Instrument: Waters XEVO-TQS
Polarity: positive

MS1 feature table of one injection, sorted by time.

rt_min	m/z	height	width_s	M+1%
2.52	113.045	2.4e6	10	-
2.52	159.705	2.4e6	14	-
2.52	156.633	2.2e6	18	-
2.52	106.068	2.1e6	20	-
2.52	143.447	1.9e6	8	-
2.54	140.759	3.8e6	14	-
2.54	128.278	3.5e6	56	-
2.54	159.321	3.1e6	15	-
2.54	61.265	2.4e6	11	-
2.54	200.284	2.1e6	13	-
2.54	143.383	2.1e6	6	-
2.54	183.067	2.0e6	9	-
2.56	85.011	3.7e6	23	-
2.56	96.916	2.9e6	13	-
2.56	185.051	2.6e6	6	-
2.56	138.967	2.1e6	13	-
2.56	183.195	1.9e6	10	-
2.56	100.244	1.7e6	10	-
2.57	198.620	2.9e6	16	-
2.57	133.911	2.8e6	5	-
2.57	165.337	2.6e6	15	-
2.57	120.854	2.4e6	8	-
2.59	131.607	3.0e6	7	-
2.59	130.966	2.6e6	5	-
2.59	143.576	2.6e6	9	-
2.59	55.632	2.1e6	11	-
2.59	122.262	2.0e6	7	-
2.61	87.827	4.3e6	57	-
2.61	97.684	3.9e6	92	-
2.61	88.083	3.2e6	20	-
2.61	198.556	3.1e6	22	-
2.61	170.778	2.9e6	21	-
2.61	97.556	2.9e6	26	-
2.61	140.631	2.7e6	45	-
2.61	100.052	2.5e6	24	-
2.61	144.664	2.5e6	10	-
2.61	113.109	2.4e6	10	-
2.61	70.034	2.0e6	12	-
2.61	100.116	2.0e6	10	-
2.62	74.322	4.0e6	13	-
2.62	218.782	3.8e6	50	-
2.62	60.561	3.4e6	79	-
2.62	160.025	2.9e6	11	-
2.62	162.009	2.1e6	15	-
2.62	97.044	1.9e6	5	-
2.64	128.086	5.3e6	13	-
2.64	148.376	3.1e6	11	-
2.64	199.260	2.6e6	9	-
2.64	182.811	2.6e6	40	-
2.64	165.913	2.5e6	9	-
2.64	144.472	2.5e6	11	-
2.64	182.875	2.4e6	22	-
2.64	218.461	2.3e6	9	-
2.64	133.719	2.0e6	8	-
2.64	85.267	2.0e6	8	-
2.66	218.525	3.1e6	8	-
2.67	143.191	3.3e6	37	-
2.67	155.736	2.7e6	21	-
2.67	138.903	2.6e6	9	-
2.67	131.927	2.6e6	12	-
2.67	256.865	2.2e6	5	-
2.67	99.540	2.0e6	6	-
2.67	145.176	1.9e6	10	-
2.69	56.080	2.6e6	18	-
2.69	56.144	2.6e6	5	-
2.69	60.497	2.5e6	14	-
2.69	115.477	2.3e6	8	-
2.71	85.075	3.6e6	84	-
2.71	112.725	2.8e6	7	-
2.71	55.888	2.7e6	21	-
2.71	219.166	2.5e6	10	-
2.71	106.132	2.2e6	5	-
2.71	130.006	2.2e6	9	-
2.71	171.162	2.1e6	6	-
2.72	55.952	3.1e6	27	-
2.72	143.511	2.7e6	9	-
2.72	171.034	2.5e6	24	-
2.72	133.079	2.5e6	12	-
2.72	103.956	2.3e6	8	-
2.72	118.742	2.1e6	25	-
2.74	132.759	2.9e6	19	-
2.74	161.689	2.3e6	8	-
2.74	134.039	1.8e6	7	-
2.76	99.284	4.2e6	22	-
2.76	142.423	2.8e6	26	-
2.76	132.887	2.7e6	23	-
2.76	141.143	2.6e6	22	-
2.76	145.112	2.4e6	8	-
2.76	132.247	2.3e6	5	-
2.76	138.519	2.1e6	16	-
2.77	177.370	2.7e6	18	-
2.77	87.635	2.4e6	9	-
2.77	74.770	2.3e6	10	-
2.77	56.208	2.3e6	6	-
2.77	163.033	2.2e6	7	-
2.79	278.690	4.3e6	210	-
2.79	131.159	2.8e6	14	-
2.79	127.574	2.6e6	20	-
2.79	132.695	2.3e6	8	-
2.79	167.001	2.1e6	8	-
2.79	125.718	1.9e6	8	-
2.81	130.774	3.2e6	54	-
2.81	55.760	2.8e6	61	-
2.81	183.067	2.4e6	14	-
2.81	184.347	2.3e6	12	-
2.81	165.849	2.0e6	11	-
2.81	166.937	1.8e6	13	-
2.82	61.009	3.9e6	68	-
2.82	198.620	3.5e6	21	-
2.82	143.447	3.1e6	8	-
2.82	156.569	2.4e6	7	-
2.82	170.970	2.3e6	6	-
2.82	183.131	2.1e6	5	-
2.84	218.846	3.8e6	51	-
2.84	218.974	3.4e6	48	-
2.84	140.503	3.1e6	18	-
2.84	159.513	2.6e6	9	-
2.84	55.632	2.3e6	8	-
2.84	256.545	2.0e6	5	-
2.84	182.555	1.7e6	7	-
2.86	73.490	5.4e6	24	-
2.86	115.605	3.1e6	12	-
2.86	161.817	2.5e6	8	-
2.86	141.207	2.4e6	17	-
2.86	162.905	2.2e6	7	-
2.86	131.223	2.1e6	13	-
2.86	178.074	1.7e6	6	-
2.87	61.201	3.2e6	45	-
2.87	161.945	2.9e6	7	-
2.87	156.505	2.7e6	11	-
2.87	61.265	2.4e6	10	-
2.87	140.439	2.3e6	9	-
2.87	156.697	2.1e6	15	-
2.87	131.543	2.1e6	8	-
2.89	111.317	3.5e6	19	-
2.89	112.789	3.0e6	41	-
2.89	132.119	3.0e6	29	-
2.89	56.016	2.9e6	23	-
2.89	133.783	2.8e6	11	-
2.89	150.360	2.6e6	8	-
2.89	218.654	2.3e6	36	-
2.89	149.272	2.2e6	7	-
2.89	130.710	2.1e6	9	-
2.89	161.561	2.1e6	7	-
2.89	113.173	1.9e6	18	-
2.89	179.098	1.8e6	9	-
2.91	59.345	3.8e6	142	-
2.91	159.833	3.3e6	12	-
2.91	113.109	3.1e6	16	-
2.91	198.556	2.9e6	65	-
2.91	159.769	2.8e6	12	-
2.91	182.939	2.7e6	27	-
2.92	100.180	3.3e6	6	-
2.92	84.627	3.3e6	26	-
2.92	116.181	3.1e6	18	-
2.92	56.144	3.1e6	11	-
2.92	216.797	2.5e6	19	-
2.92	119.126	2.2e6	14	-
2.92	106.260	1.9e6	11	-
2.94	132.695	3.3e6	8	-
2.94	130.902	3.3e6	38	-
2.94	122.262	3.3e6	38	-
2.94	165.593	2.5e6	11	-
2.94	132.759	2.5e6	5	-
2.94	131.607	2.4e6	26	-
2.94	159.641	2.4e6	11	-
2.94	177.882	2.4e6	9	-
2.94	134.551	2.0e6	7	-
2.94	85.267	2.0e6	20	-
2.94	125.078	2.0e6	5	-
2.96	131.030	3.9e6	26	-
2.96	142.423	3.2e6	64	-
2.96	123.414	2.8e6	44	-
2.96	130.966	2.7e6	9	-
2.96	112.725	2.5e6	13	-
2.96	145.176	2.4e6	15	-
2.96	97.556	2.1e6	8	-
2.97	128.022	3.6e6	26	-
2.97	218.525	2.6e6	14	-
2.97	131.991	2.5e6	16	-
2.97	106.197	2.2e6	9	-
2.99	219.102	4.5e6	103	-
2.99	183.387	3.5e6	33	-
2.99	156.953	3.0e6	15	-
2.99	144.792	2.7e6	28	-
2.99	155.864	2.4e6	10	-
2.99	131.927	2.3e6	16	-
2.99	148.376	2.3e6	11	-
2.99	132.951	2.2e6	13	-
3.01	96.788	3.1e6	7	-
3.01	115.093	2.5e6	8	-
3.01	166.873	2.3e6	8	-
3.01	182.683	2.1e6	7	-
3.02	176.538	4.6e6	154	-
3.02	112.917	3.8e6	41	-
3.02	124.246	3.3e6	63	-
3.02	84.755	3.3e6	42	-
3.02	99.860	2.7e6	9	-
3.02	161.433	2.5e6	25	-
3.02	118.806	1.9e6	11	-
3.04	55.696	3.2e6	28	-
3.04	96.724	2.4e6	11	-
3.06	145.048	2.7e6	24	-
3.06	131.159	2.6e6	22	-
3.06	202.972	1.9e6	8	-
3.07	138.711	3.2e6	23	-
3.07	55.632	2.7e6	25	-
3.07	159.961	2.3e6	44	-
3.07	73.426	2.3e6	12	-
3.09	160.409	4.1e6	159	-
3.09	131.863	4.0e6	23	-
3.09	156.761	2.8e6	7	-
3.09	143.576	2.6e6	24	-
3.09	132.247	2.5e6	22	-
3.09	143.447	2.5e6	10	-
3.09	99.796	2.0e6	11	-
3.11	85.139	3.2e6	20	-
3.11	156.825	2.9e6	14	-
3.11	87.571	2.7e6	22	-
3.11	256.801	2.6e6	16	-
3.11	140.439	2.5e6	12	-
3.11	161.945	2.4e6	13	-
3.11	130.070	2.3e6	29	-
3.11	133.207	2.1e6	10	-
3.11	155.736	2.0e6	13	-
3.12	143.191	3.4e6	70	-
3.12	183.067	3.1e6	11	-
3.12	141.143	2.9e6	48	-
3.12	161.817	2.8e6	11	-
3.12	216.861	2.5e6	11	-
3.12	85.203	2.5e6	8	-
3.12	144.920	2.3e6	16	-
3.14	131.094	2.8e6	89	-
3.14	100.116	2.7e6	27	-
3.14	144.600	2.4e6	22	-
3.14	133.975	2.4e6	10	-
3.14	121.494	2.3e6	9	-
3.14	132.695	2.2e6	10	-
3.14	56.208	2.2e6	7	-
3.14	156.441	2.1e6	16	-
3.14	56.080	2.1e6	5	-
3.16	88.211	3.1e6	58	-
3.16	143.319	2.9e6	11	-
3.16	199.196	2.9e6	36	-
3.16	106.132	2.0e6	11	-
3.16	161.689	1.9e6	7	-
3.17	218.590	4.5e6	40	-
3.17	133.079	2.5e6	18	-
3.19	130.838	3.6e6	115	-
3.19	131.799	3.3e6	32	-
3.19	144.152	3.3e6	65	-
3.19	55.888	2.9e6	23	-
3.19	165.337	2.8e6	11	-
3.19	219.294	2.7e6	9	-
3.19	165.913	2.7e6	7	-
3.19	105.940	2.6e6	9	-
3.19	182.811	2.3e6	19	-
3.19	279.202	2.2e6	7	-
3.21	138.647	3.3e6	5	-
3.21	278.434	2.9e6	5	-
3.21	182.875	2.8e6	28	-
3.21	182.747	2.8e6	19	-
3.21	165.401	2.5e6	7	-
3.21	161.497	1.8e6	9	-
3.22	98.324	5.2e6	15	-
3.22	128.086	3.8e6	34	-
3.22	96.916	2.3e6	13	-
3.24	128.214	3.0e6	9	-
3.24	176.410	2.9e6	30	-
3.24	87.635	2.8e6	41	-
3.24	74.962	2.7e6	7	-
3.24	99.988	2.6e6	15	-
3.24	113.045	2.6e6	45	-
3.24	184.923	2.4e6	10	-
3.24	118.357	2.0e6	19	-
3.26	106.004	3.2e6	21	-
3.26	143.511	2.8e6	23	-
3.26	131.543	2.3e6	11	-
3.26	156.697	2.2e6	12	-
3.26	96.724	2.2e6	7	-
3.28	60.561	3.3e6	49	-
3.28	219.038	3.0e6	110	-
3.28	219.230	2.8e6	9	-
3.28	69.906	2.1e6	19	-
3.28	200.284	2.0e6	7	-
3.29	132.055	4.3e6	81	-
3.29	165.977	3.5e6	17	-
3.29	123.414	3.0e6	23	-
3.29	132.887	2.7e6	24	-
3.29	219.166	2.6e6	26	-
3.29	155.928	2.3e6	10	-
3.29	256.993	2.2e6	6	-
3.29	177.370	2.0e6	12	-
3.29	256.673	2.0e6	13	-
3.31	110.549	3.1e6	32	-
3.31	115.413	2.4e6	19	-
3.31	125.974	2.2e6	7	-
3.33	143.832	3.4e6	90	-
3.33	157.017	2.7e6	40	-
3.33	144.984	2.7e6	44	-
3.33	165.785	2.5e6	20	-
3.33	170.842	2.5e6	12	-
3.33	118.934	2.4e6	7	-
3.33	256.737	2.2e6	9	-
3.34	142.359	2.7e6	35	-
3.34	96.596	2.3e6	12	-
3.34	157.081	2.1e6	4	-
3.36	84.819	3.3e6	29	-
3.36	133.015	2.7e6	9	-
3.36	110.485	2.6e6	21	-
3.36	129.814	2.5e6	7	-
3.36	114.837	2.2e6	7	-
3.36	99.860	1.9e6	11	-
3.38	106.132	2.5e6	10	-
3.38	182.939	2.2e6	12	-
3.38	161.881	2.2e6	7	-
3.38	149.272	1.9e6	10	-
3.39	74.322	3.6e6	103	-
3.41	60.689	3.3e6	63	-
3.41	130.518	3.2e6	35	-
3.41	170.970	2.7e6	11	-
3.41	130.582	2.1e6	9	-
3.41	61.265	2.1e6	11	-
3.41	134.039	2.0e6	16	-
3.41	97.492	1.8e6	6	-
3.43	61.073	4.5e6	73	-
3.43	143.768	3.6e6	68	-
3.43	87.763	3.4e6	130	-
3.43	88.019	3.2e6	88	-
3.43	256.865	3.0e6	22	-
3.43	112.981	2.8e6	20	-
3.43	130.966	2.8e6	39	-
3.43	256.481	2.8e6	8	-
3.43	116.181	2.7e6	19	-
3.43	167.065	2.2e6	13	-
3.43	256.417	2.1e6	5	-
3.44	199.452	4.5e6	180	-
3.44	144.024	3.8e6	73	-
3.44	61.137	3.6e6	73	-
3.44	144.728	2.6e6	15	-
3.44	183.131	2.5e6	10	-
3.46	84.691	3.5e6	56	-
3.46	183.387	3.4e6	92	-
3.46	140.439	2.8e6	28	-
3.46	145.240	2.8e6	14	-
3.46	55.824	2.4e6	14	-
3.46	140.503	2.3e6	6	-
3.46	184.795	2.0e6	7	-
3.48	113.173	2.9e6	37	-
3.49	131.927	3.1e6	31	-
3.49	218.654	2.6e6	38	-
3.49	256.929	2.6e6	5	-
3.49	133.975	2.2e6	5	-
3.51	97.108	4.1e6	19	-
3.51	140.695	4.0e6	43	-
3.51	88.147	3.8e6	55	-
3.51	88.083	3.7e6	58	-
3.51	256.801	3.4e6	9	-
3.51	112.725	2.9e6	20	-
3.51	183.003	2.7e6	14	-
3.51	132.759	2.6e6	17	-
3.51	161.369	2.2e6	14	-
3.51	106.132	2.0e6	14	-
3.51	105.812	1.9e6	8	-
3.53	279.138	3.6e6	37	-
3.53	279.266	3.0e6	9	-
3.53	199.260	2.9e6	20	-
3.53	145.048	2.9e6	34	-
3.53	177.370	2.8e6	9	-
3.53	129.686	2.6e6	17	-
3.53	115.477	2.2e6	8	-
3.53	165.849	1.6e6	9	-
3.54	55.696	3.2e6	14	-
3.54	139.031	3.0e6	7	-
3.54	161.817	2.7e6	27	-
3.54	216.605	1.8e6	7	-
3.56	138.775	3.6e6	7	-
3.56	130.774	3.2e6	26	-
3.56	118.870	2.5e6	21	-
3.56	118.357	2.4e6	17	-
3.56	143.255	2.4e6	32	-
3.56	74.578	2.3e6	6	-
3.56	99.732	1.8e6	9	-
3.58	55.888	2.9e6	18	-
3.58	160.025	2.7e6	8	-
3.58	182.939	2.5e6	11	-
3.59	165.337	3.0e6	10	-
3.59	138.647	2.8e6	8	-
3.59	182.555	2.7e6	11	-
3.59	132.247	2.7e6	16	-
3.59	144.600	2.6e6	10	-
3.59	138.967	2.6e6	17	-
3.59	156.569	2.1e6	8	-
3.59	161.625	1.9e6	7	-
3.59	103.892	1.9e6	7	-
3.59	256.417	1.8e6	5	-
3.61	216.925	2.5e6	15	-
3.61	55.632	2.3e6	11	-
3.61	87.443	2.0e6	12	-
3.63	74.066	5.9e6	179	-
